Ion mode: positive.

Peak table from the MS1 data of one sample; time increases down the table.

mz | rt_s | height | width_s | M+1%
258.643 | 379 | 4.1e3 | 2 | -
147.035 | 379 | 3.8e3 | 7 | -
664.246 | 379 | 3.4e3 | 3 | -
565.779 | 379 | 3.2e3 | 3 | -
302.634 | 379 | 3.1e3 | 2 | -
595.251 | 379 | 2.9e3 | 3 | 41
991.663 | 379 | 2.6e3 | 2 | 58
534.789 | 379 | 2.6e3 | 2 | -
412.778 | 379 | 2.6e3 | 26 | -
304.609 | 379 | 2.6e3 | 4 | -
319.128 | 379 | 2.5e3 | 3 | -
473.370 | 379 | 2.4e3 | 4 | -
557.286 | 379 | 2.3e3 | 3 | -
620.690 | 379 | 1.4e4 | 2 | -
603.409 | 379 | 1.3e4 | 3 | -
280.170 | 379 | 9.5e3 | 3 | 31
184.072 | 379 | 9.4e3 | 2 | -
279.092 | 379 | 8.9e3 | 52 | -
289.177 | 379 | 7.8e3 | 3 | 41
641.365 | 379 | 7.3e3 | 3 | 33
259.634 | 379 | 6.3e3 | 3 | -
648.458 | 379 | 6.3e3 | 3 | 31
269.647 | 379 | 6.0e3 | 3 | -
475.213 | 379 | 5.9e3 | 3 | -
321.182 | 379 | 5.1e3 | 4 | -
602.274 | 379 | 5.0e3 | 3 | -
374.187 | 379 | 4.9e3 | 3 | 38
502.287 | 379 | 4.8e3 | 3 | -
618.246 | 379 | 4.1e3 | 3 | -
570.265 | 379 | 3.4e3 | 2 | -
297.145 | 379 | 3.2e3 | 3 | -
296.620 | 379 | 2.7e3 | 3 | -
763.476 | 379 | 2.7e3 | 2 | -
681.227 | 379 | 2.3e3 | 2 | -
326.111 | 379 | 2.3e3 | 3 | -
148.532 | 379 | 2.3e3 | 2 | -
782.563 | 379 | 3.5e3 | 20 | -
327.121 | 379 | 2.9e3 | 4 | -
604.431 | 380 | 8.3e3 | 3 | -
528.318 | 380 | 3.7e3 | 2 | -
605.443 | 380 | 2.5e3 | 2 | -
544.335 | 380 | 7.8e3 | 3 | 25
570.354 | 380 | 2.4e3 | 2 | -
280.657 | 381 | 1.7e4 | 3 | 30
532.618 | 381 | 1.6e4 | 2 | -
560.409 | 381 | 1.0e4 | 3 | 31
299.171 | 381 | 6.4e3 | 5 | 29
606.307 | 381 | 3.1e3 | 3 | 33
598.340 | 381 | 2.4e3 | 2 | -
322.633 | 381 | 2.3e3 | 3 | -
553.312 | 381 | 9.6e3 | 3 | 32
761.592 | 381 | 5.1e3 | 3 | -
353.353 | 381 | 1.3e4 | 3 | 24
239.966 | 381 | 7.2e3 | 11 | -
435.307 | 381 | 6.3e3 | 5 | -
231.910 | 381 | 4.3e3 | 6 | -
517.387 | 381 | 3.2e3 | 4 | -
516.384 | 382 | 1.3e4 | 3 | 27
509.286 | 382 | 7.9e3 | 4 | 29
488.583 | 382 | 6.8e3 | 3 | -
255.144 | 382 | 4.5e3 | 4 | 36
255.945 | 382 | 9.3e3 | 42 | -
437.200 | 382 | 8.4e3 | 4 | -
400.812 | 382 | 8.3e3 | 2 | -
272.936 | 382 | 5.9e3 | 4 | -
403.359 | 382 | 5.5e3 | 4 | -
493.540 | 382 | 2.5e3 | 2 | -
257.979 | 382 | 2.3e3 | 5 | -
472.359 | 382 | 1.8e4 | 3 | 26
271.154 | 382 | 9.6e3 | 4 | 18
315.180 | 382 | 6.0e3 | 4 | -
237.002 | 382 | 3.8e3 | 2 | -
435.811 | 382 | 3.5e3 | 4 | -
126.994 | 382 | 3.5e3 | 8 | -
233.130 | 382 | 3.4e3 | 2 | -
484.294 | 382 | 2.8e3 | 3 | -
428.332 | 383 | 1.5e4 | 4 | -
405.462 | 383 | 1.3e4 | 2 | -
384.309 | 383 | 7.5e3 | 4 | 25
272.933 | 383 | 6.3e3 | 13 | -
465.260 | 383 | 6.0e3 | 4 | 21
341.269 | 383 | 4.8e3 | 3 | 23
449.503 | 383 | 3.9e3 | 2 | -
184.002 | 383 | 9.7e3 | 41 | -
356.279 | 383 | 5.8e3 | 4 | -
377.208 | 383 | 4.4e3 | 4 | -
429.341 | 383 | 3.8e3 | 4 | -
121.064 | 383 | 3.1e3 | 4 | -
256.954 | 383 | 2.8e3 | 7 | -
507.292 | 383 | 2.3e3 | 4 | -
408.292 | 383 | 4.9e3 | 3 | -
236.999 | 383 | 3.7e3 | 6 | -
227.127 | 383 | 3.3e3 | 5 | -
337.275 | 383 | 2.5e3 | 3 | -
530.322 | 384 | 8.1e3 | 3 | 28
463.263 | 384 | 3.7e3 | 2 | 36
430.277 | 384 | 2.6e3 | 2 | -
398.764 | 384 | 2.3e3 | 10 | -
389.304 | 384 | 3.4e3 | 3 | 27
359.238 | 384 | 2.5e3 | 16 | -
371.265 | 384 | 6.4e3 | 12 | -
217.104 | 384 | 4.0e3 | 7 | -
229.139 | 384 | 3.9e3 | 25 | -
303.232 | 384 | 3.4e3 | 3 | 22
391.772 | 384 | 2.3e3 | 10 | -
744.584 | 385 | 2.7e3 | 8 | -
165.045 | 385 | 4.0e3 | 43 | -
504.307 | 385 | 5.1e3 | 3 | 26
125.083 | 385 | 4.8e3 | 21 | -
572.368 | 385 | 3.7e3 | 3 | -
316.230 | 386 | 1.3e4 | 3 | -
413.272 | 386 | 2.5e3 | 8 | -
586.240 | 386 | 3.1e3 | 3 | -
261.130 | 386 | 2.9e3 | 6 | -
260.133 | 386 | 1.5e4 | 3 | -
470.384 | 386 | 6.3e3 | 3 | -
301.610 | 386 | 5.3e3 | 4 | 35
308.294 | 386 | 4.4e3 | 4 | 30
581.251 | 386 | 3.8e3 | 2 | -
237.002 | 386 | 3.6e3 | 2 | -
437.191 | 386 | 2.8e3 | 3 | -
587.160 | 386 | 2.5e3 | 4 | -
251.642 | 387 | 8.4e3 | 3 | 23
498.230 | 387 | 7.8e3 | 3 | -
459.246 | 387 | 6.4e3 | 4 | -
480.705 | 387 | 5.5e3 | 2 | -
278.604 | 387 | 5.3e3 | 3 | -
301.605 | 387 | 5.1e3 | 2 | 37
536.228 | 387 | 4.1e3 | 3 | 32
744.578 | 387 | 2.9e3 | 5 | -
287.609 | 387 | 2.7e3 | 3 | -
422.303 | 387 | 5.5e3 | 3 | -
435.217 | 387 | 5.3e3 | 3 | 23
419.251 | 387 | 2.4e3 | 4 | -
564.259 | 387 | 2.4e3 | 3 | -
780.549 | 387 | 2.4e3 | 6 | -
464.313 | 387 | 2.3e3 | 2 | -
548.274 | 387 | 2.3e3 | 4 | -
520.306 | 388 | 1.1e4 | 2 | 49
289.658 | 388 | 8.8e3 | 3 | -
283.261 | 388 | 4.6e3 | 3 | -
478.779 | 388 | 4.4e3 | 3 | -
497.245 | 388 | 4.0e3 | 2 | 44
560.310 | 388 | 1.4e4 | 3 | 22
322.632 | 388 | 1.2e4 | 3 | 32
389.266 | 388 | 8.6e3 | 3 | -
544.576 | 388 | 4.8e3 | 2 | -
367.283 | 388 | 3.4e3 | 4 | -
808.582 | 388 | 2.4e3 | 8 | -
955.537 | 388 | 2.3e3 | 2 | -
499.297 | 388 | 1.7e4 | 3 | 57
272.666 | 388 | 1.2e4 | 3 | 22
522.766 | 388 | 1.1e4 | 2 | -
485.262 | 388 | 1.1e4 | 3 | 22
426.837 | 388 | 1.0e4 | 2 | -
629.314 | 388 | 7.8e3 | 3 | 27
623.298 | 388 | 7.1e3 | 4 | 33
541.330 | 388 | 6.8e3 | 3 | 64
427.843 | 388 | 5.0e3 | 2 | -
314.643 | 388 | 4.8e3 | 4 | 43
590.329 | 388 | 4.1e3 | 3 | 36
331.126 | 388 | 3.2e3 | 3 | -
364.257 | 388 | 2.9e3 | 3 | -
282.655 | 388 | 2.6e3 | 2 | -
491.308 | 388 | 2.4e3 | 2 | 84
239.126 | 389 | 1.5e4 | 3 | -
266.284 | 389 | 1.4e4 | 3 | 17
438.674 | 389 | 1.3e4 | 2 | -
456.220 | 389 | 9.6e3 | 3 | -
457.270 | 389 | 8.4e3 | 2 | 51
474.228 | 389 | 7.3e3 | 3 | -
257.598 | 389 | 6.1e3 | 4 | -
539.243 | 389 | 5.5e3 | 4 | 28
417.235 | 389 | 5.4e3 | 3 | 24
420.286 | 389 | 5.2e3 | 3 | -
566.313 | 389 | 5.2e3 | 3 | -
451.208 | 389 | 3.8e3 | 4 | -
251.152 | 389 | 3.3e3 | 3 | -
521.329 | 389 | 3.2e3 | 2 | 41
744.590 | 389 | 3.0e3 | 3 | -
354.288 | 389 | 2.7e3 | 3 | -
331.624 | 389 | 2.7e3 | 3 | -
267.286 | 389 | 2.5e3 | 3 | -
479.805 | 389 | 2.5e3 | 2 | -
506.277 | 389 | 5.7e3 | 4 | -
302.632 | 389 | 3.1e3 | 2 | -
562.242 | 389 | 2.7e3 | 6 | -
564.293 | 390 | 3.4e3 | 4 | -
412.775 | 390 | 2.3e3 | 2 | -
284.640 | 390 | 5.9e3 | 3 | 32
552.306 | 390 | 5.4e3 | 2 | -
472.362 | 390 | 3.9e3 | 8 | -
568.272 | 390 | 3.0e3 | 3 | -
268.653 | 390 | 2.3e3 | 2 | -
241.981 | 391 | 1.5e4 | 3 | -
198.940 | 391 | 1.3e4 | 1 | -
318.878 | 391 | 1.1e4 | 2 | -
101.950 | 391 | 1.0e4 | 1 | -
188.917 | 391 | 9.0e3 | 2 | -
231.908 | 391 | 8.8e3 | 13 | -
